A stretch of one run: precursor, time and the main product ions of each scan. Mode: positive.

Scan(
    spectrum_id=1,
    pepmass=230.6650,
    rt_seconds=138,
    msms={84.051: 30, 84.087: 100, 86.103: 83, 97.081: 11, 110.075: 16, 111.097: 18, 113.973: 11, 116.076: 24, 121.049: 13, 123.087: 13, 129.108: 10, 132.107: 10, 136.127: 13, 144.045: 13, 184.965: 11, 192.970: 11, 196.996: 16, 213.129: 12}
)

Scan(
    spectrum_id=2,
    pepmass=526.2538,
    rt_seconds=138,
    msms={83.068: 9, 84.051: 27, 84.089: 21, 86.104: 25, 93.053: 8, 95.068: 7, 102.062: 21, 110.077: 100, 111.082: 7, 112.093: 16, 129.108: 14, 136.081: 12, 147.119: 8, 199.119: 13, 227.112: 9, 259.126: 6, 412.270: 7, 440.262: 8}
)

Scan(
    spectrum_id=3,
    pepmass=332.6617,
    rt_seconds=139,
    msms={84.052: 31, 84.089: 100, 86.104: 53, 91.061: 23, 95.067: 15, 103.062: 15, 110.078: 92, 111.077: 8, 116.075: 11, 119.055: 15, 120.087: 63, 121.088: 10, 136.082: 41, 137.085: 10, 156.082: 48, 174.094: 11, 235.123: 9, 253.130: 11}
)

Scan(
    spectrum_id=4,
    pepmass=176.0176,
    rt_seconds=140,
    msms={77.021: 23, 84.967: 100, 86.012: 21, 90.957: 29, 97.013: 37, 104.022: 24, 106.012: 23, 109.028: 24, 112.990: 22, 118.052: 24, 123.081: 20, 130.068: 19, 150.984: 18, 156.969: 36, 158.025: 19, 165.032: 20, 171.013: 25, 173.008: 29}
)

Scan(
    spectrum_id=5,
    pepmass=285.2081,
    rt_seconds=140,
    msms={84.088: 100, 85.092: 10, 86.104: 80, 87.109: 9, 91.062: 10, 95.066: 11, 97.999: 6, 110.078: 47, 112.095: 9, 120.088: 26, 125.078: 7, 129.109: 12, 130.073: 8, 130.090: 8, 147.119: 14, 228.149: 6, 244.170: 7, 263.904: 13}
)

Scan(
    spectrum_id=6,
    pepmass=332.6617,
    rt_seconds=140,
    msms={84.052: 25, 84.088: 38, 86.105: 33, 91.060: 25, 103.060: 10, 107.060: 11, 110.077: 100, 119.054: 13, 120.088: 44, 129.110: 13, 135.073: 10, 136.081: 46, 156.083: 38, 162.111: 9, 192.104: 10, 235.122: 15, 237.125: 12, 253.135: 16}
)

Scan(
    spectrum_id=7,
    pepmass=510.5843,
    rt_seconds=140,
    msms={83.069: 14, 84.052: 68, 84.089: 94, 86.104: 100, 87.106: 11, 91.061: 13, 95.069: 11, 102.061: 19, 110.077: 98, 111.080: 10, 112.093: 19, 115.093: 13, 120.087: 33, 122.078: 11, 127.091: 14, 129.108: 28, 136.082: 27, 158.096: 13}
)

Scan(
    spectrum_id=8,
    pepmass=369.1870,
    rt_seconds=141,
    msms={83.067: 11, 84.052: 18, 84.089: 82, 86.104: 80, 88.046: 17, 110.077: 93, 111.079: 9, 112.094: 13, 120.087: 100, 121.088: 15, 129.109: 45, 130.070: 19, 130.094: 11, 131.086: 12, 132.088: 12, 136.086: 13, 155.085: 15, 176.092: 9}
)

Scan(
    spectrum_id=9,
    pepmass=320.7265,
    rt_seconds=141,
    msms={84.087: 57, 86.104: 100, 91.060: 8, 103.061: 10, 104.060: 11, 110.078: 19, 116.076: 7, 120.088: 20, 129.110: 6, 130.088: 8, 130.111: 7, 136.084: 10, 147.117: 18, 149.028: 7, 185.171: 7, 244.172: 36, 319.138: 7, 319.173: 8}
)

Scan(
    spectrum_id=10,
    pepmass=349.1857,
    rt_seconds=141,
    msms={84.052: 10, 84.090: 36, 85.088: 8, 86.103: 53, 103.061: 16, 104.060: 8, 110.079: 74, 120.086: 26, 121.089: 8, 126.064: 9, 129.107: 12, 130.112: 10, 136.084: 13, 143.084: 14, 194.091: 8, 235.112: 12, 238.930: 7, 349.185: 100}
)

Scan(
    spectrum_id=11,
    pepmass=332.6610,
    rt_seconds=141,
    msms={84.052: 25, 84.089: 54, 86.104: 100, 91.061: 59, 95.067: 15, 110.078: 47, 111.040: 10, 119.056: 10, 120.087: 91, 129.108: 10, 135.070: 10, 136.081: 46, 156.081: 42, 159.102: 13, 163.035: 10, 173.131: 28, 201.128: 13, 235.124: 10}
)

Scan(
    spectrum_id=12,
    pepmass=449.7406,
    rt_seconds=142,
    msms={84.052: 24, 84.088: 59, 85.092: 6, 86.104: 53, 88.044: 6, 102.062: 14, 104.062: 12, 110.077: 28, 113.076: 6, 119.054: 6, 120.087: 100, 121.087: 6, 129.109: 30, 130.088: 9, 136.081: 8, 183.155: 7, 227.110: 6, 263.141: 6}
)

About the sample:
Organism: Mus musculus
Mass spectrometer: impact
Extract: organic (dichloromethane:methanol 3:1)
Treatment: uninfected control
Material: ear tissue, lesion-adjacent edge or matched edge
Time: 8 weeks post-infection
Dataset: Leishmania major ear infection Apr 2017
